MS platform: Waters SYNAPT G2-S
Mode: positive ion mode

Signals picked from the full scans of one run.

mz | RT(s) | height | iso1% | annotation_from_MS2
129.015 | 34 | 2.2e4 | - |
144.992 | 34 | 8.2e3 | - |
170.092 | 38 | 3.3e4 | - | C7H12N3O2+
144.103 | 43 | 5.8e6 | 9 |
166.084 | 43 | 4.9e4 | - |
182.057 | 43 | 3.8e4 | - |
130.086 | 43 | 6.4e3 | - |
203.052 | 43 | 4.5e3 | - |
114.066 | 46 | 4.7e4 | - |
156.076 | 46 | 6.0e3 | - |
136.048 | 46 | 4.2e3 | - |
100.076 | 46 | 3.2e3 | - |
110.072 | 46 | 2.9e3 | - |
169.036 | 51 | 5.0e4 | 5 |
141.041 | 51 | 5.0e3 | - |
204.086 | 51 | 4.3e3 | - |
150.077 | 51 | 4.1e3 | - |
157.074 | 51 | 3.6e3 | - |
180.065 | 51 | 3.4e3 | - |
152.009 | 51 | 3.2e3 | - |
215.016 | 55 | 9.4e4 | 6 |
166.072 | 55 | 2.1e4 | - |
204.123 | 55 | 1.6e4 | - |
211.071 | 55 | 1.3e4 | - |
236.998 | 55 | 1.2e4 | - |
393.982 | 55 | 1.1e4 | - |
142.087 | 55 | 8.9e3 | - |
137.046 | 55 | 5.9e3 | - |
229.154 | 59 | 1.6e5 | 10 |
167.057 | 59 | 3.7e4 | 12 |
201.956 | 59 | 8.8e3 | 8 |
110.035 | 59 | 5.0e3 | - |
276.143 | 59 | 4.4e3 | - |
130.050 | 59 | 3.8e3 | - |
153.041 | 59 | 3.8e3 | - |
290.133 | 59 | 3.4e3 | - |
339.068 | 59 | 3.2e3 | - |
220.119 | 63 | 4.1e4 | 12 |
146.081 | 63 | 1.7e4 | - |
262.128 | 63 | 1.1e4 | 14 |
202.118 | 63 | 6.7e3 | - |
215.139 | 63 | 4.2e3 | - |
148.062 | 63 | 4.0e3 | - |
247.107 | 63 | 2.9e3 | - |
160.108 | 66 | 5.1e4 | 8 |
367.149 | 66 | 2.6e4 | 20 |
139.003 | 66 | 1.4e4 | 6 |
344.058 | 66 | 1.2e4 | - |
136.076 | 66 | 7.6e3 | - |
204.134 | 66 | 7.1e3 | - |
165.055 | 66 | 4.8e3 | - |
101.060 | 66 | 4.7e3 | - |
119.049 | 66 | 4.3e3 | - |
122.097 | 66 | 4.1e3 | - |
182.081 | 66 | 4.0e3 | - |
235.119 | 66 | 4.0e3 | - |
123.045 | 66 | 4.0e3 | - |
157.013 | 66 | 3.8e3 | - |
100.076 | 66 | 3.7e3 | - |
231.084 | 66 | 3.0e3 | 17 |
241.154 | 71 | 2.3e4 | 13 |
216.032 | 71 | 9.6e3 | - |
174.124 | 79 | 6.8e4 | 8 |
170.093 | 79 | 1.2e4 | - |
247.128 | 79 | 7.4e3 | - |
300.107 | 79 | 6.9e3 | - |
290.159 | 79 | 6.7e3 | - |
136.062 | 79 | 5.0e3 | - |
268.104 | 79 | 4.8e3 | - |
118.087 | 79 | 4.4e3 | - |
137.060 | 79 | 3.0e3 | - |
153.066 | 83 | 4.4e4 | 9 |
326.086 | 83 | 2.4e4 | - |
136.040 | 83 | 8.3e3 | - |
150.055 | 83 | 4.7e3 | - |
330.059 | 83 | 3.8e3 | - |
348.067 | 83 | 3.0e3 | - |
173.078 | 87 | 1.5e4 | - |
404.066 | 87 | 9.8e3 | 19 |
144.066 | 87 | 7.4e3 | - |
168.063 | 87 | 6.4e3 | - |
388.092 | 91 | 4.7e4 | 18 |
276.143 | 91 | 3.2e4 | 13 |
239.100 | 91 | 1.3e4 | - |
182.067 | 91 | 1.0e4 | - |
257.113 | 91 | 8.3e3 | - |
343.063 | 91 | 8.0e3 | - |
686.183 | 91 | 5.8e3 | - |
212.032 | 91 | 4.5e3 | - |
166.050 | 91 | 4.1e3 | - |
184.059 | 91 | 3.5e3 | - |
203.081 | 94 | 1.6e4 | - |
260.149 | 94 | 1.4e4 | - |
221.092 | 94 | 9.6e3 | - |
753.194 | 94 | 8.5e3 | 40 |
750.231 | 94 | 5.1e3 | - |
130.065 | 94 | 5.0e3 | - |
157.076 | 94 | 4.5e3 | - |
158.060 | 94 | 4.0e3 | - |
169.061 | 94 | 3.3e3 | - |
271.092 | 94 | 3.3e3 | - |
349.084 | 99 | 7.3e5 | 15 | C16H17N2O5S+
114.001 | 99 | 3.7e5 | 4 |
731.213 | 99 | 3.6e5 | 33 | C32H39N6O10S2+
208.042 | 99 | 2.9e5 | 11 |
321.089 | 99 | 1.2e5 | 16 | C15H17N2O4S+
211.071 | 99 | 9.8e4 | 9 |
305.095 | 99 | 6.6e4 | 15 |
234.021 | 99 | 5.6e4 | 10 |
160.043 | 99 | 5.4e4 | 8 |
180.048 | 99 | 3.7e4 | 16 |
165.066 | 99 | 2.5e4 | 16 | C8H9N2O2+
277.100 | 99 | 2.4e4 | - |
255.043 | 99 | 1.9e4 | 12 |
183.051 | 99 | 1.9e4 | - |
216.102 | 99 | 1.8e4 | - |
303.079 | 99 | 1.8e4 | 17 |
193.061 | 99 | 1.7e4 | 10 |
275.084 | 99 | 1.6e4 | - |
137.006 | 99 | 1.4e4 | - |
178.032 | 99 | 1.4e4 | - |
331.074 | 99 | 1.3e4 | - |
163.021 | 99 | 1.1e4 | - |
137.071 | 99 | 8.7e3 | 9 |
187.056 | 99 | 8.2e3 | - |
206.027 | 99 | 8.1e3 | - |
252.072 | 99 | 8.0e3 | - |
227.049 | 99 | 6.5e3 | - |
215.048 | 99 | 5.3e3 | - |
125.023 | 99 | 3.8e3 | - |
150.091 | 99 | 3.5e3 | - |
139.021 | 99 | 3.1e3 | - |
153.038 | 99 | 3.0e3 | - |
228.032 | 99 | 2.9e3 | - |
180.088 | 103 | 7.4e4 | - |
167.056 | 103 | 7.0e4 | - |
262.164 | 103 | 3.2e4 | - |
606.133 | 103 | 2.8e4 | 25 |
154.050 | 103 | 1.3e4 | - |
384.116 | 103 | 1.3e4 | - |
589.107 | 103 | 9.8e3 | - |
323.105 | 107 | 7.3e5 | 14 | C15H19N2O4S+
231.084 | 107 | 5.8e5 | - |
367.095 | 107 | 3.9e5 | - | C16H19N2O6S+
120.081 | 107 | 8.6e4 | 9 |
340.131 | 107 | 5.5e4 | - |
189.069 | 107 | 4.9e4 | - |
166.086 | 107 | 1.5e4 | - |
181.097 | 107 | 1.4e4 | - |
180.065 | 107 | 1.0e4 | - |
103.054 | 107 | 9.9e3 | - |
118.086 | 107 | 9.0e3 | - |
127.039 | 107 | 8.8e3 | - |
139.003 | 107 | 7.4e3 | - |
384.186 | 107 | 6.1e3 | - |
204.086 | 107 | 5.6e3 | - |
163.087 | 107 | 5.3e3 | - |
174.055 | 107 | 4.7e3 | - |
192.065 | 107 | 4.0e3 | - |
183.060 | 107 | 3.7e3 | - |
253.116 | 107 | 2.9e3 | - |
366.111 | 111 | 2.0e5 | 16 |
290.159 | 111 | 1.6e5 | 13 |
217.104 | 111 | 7.2e4 | - |
346.221 | 111 | 4.2e4 | - |
237.073 | 111 | 1.2e4 | - |
130.050 | 111 | 1.2e4 | - |
184.096 | 111 | 8.6e3 | - |
213.075 | 111 | 7.7e3 | - |
122.060 | 111 | 7.6e3 | - |
227.102 | 111 | 7.0e3 | - |
116.071 | 111 | 6.7e3 | - |
248.094 | 111 | 6.1e3 | - |
182.079 | 111 | 5.7e3 | - |
240.122 | 111 | 5.6e3 | - |
194.117 | 111 | 4.0e3 | - |
192.102 | 111 | 3.7e3 | - |
196.096 | 111 | 3.3e3 | - |
207.076 | 111 | 3.1e3 | - |
264.086 | 111 | 3.0e3 | - |
170.080 | 111 | 3.0e3 | - |
275.110 | 116 | 1.3e6 | - |
181.072 | 116 | 4.0e5 | - |
121.029 | 116 | 1.7e5 | - |
247.128 | 116 | 6.5e4 | - |
132.045 | 116 | 5.3e4 | - |
201.123 | 116 | 3.0e4 | - |
196.060 | 116 | 2.7e4 | - |
195.113 | 116 | 1.7e4 | - |
136.062 | 116 | 1.5e4 | - |
126.092 | 116 | 8.1e3 | - |
367.062 | 116 | 7.7e3 | - |
255.133 | 116 | 6.5e3 | - |
229.117 | 116 | 5.5e3 | - |
156.077 | 116 | 3.6e3 | - |
153.055 | 116 | 3.2e3 | - |
383.094 | 120 | 8.0e5 | - |
188.071 | 120 | 2.5e5 | - | C11H10NO2+
146.060 | 120 | 9.9e4 | 19 |
413.104 | 120 | 8.7e4 | - |
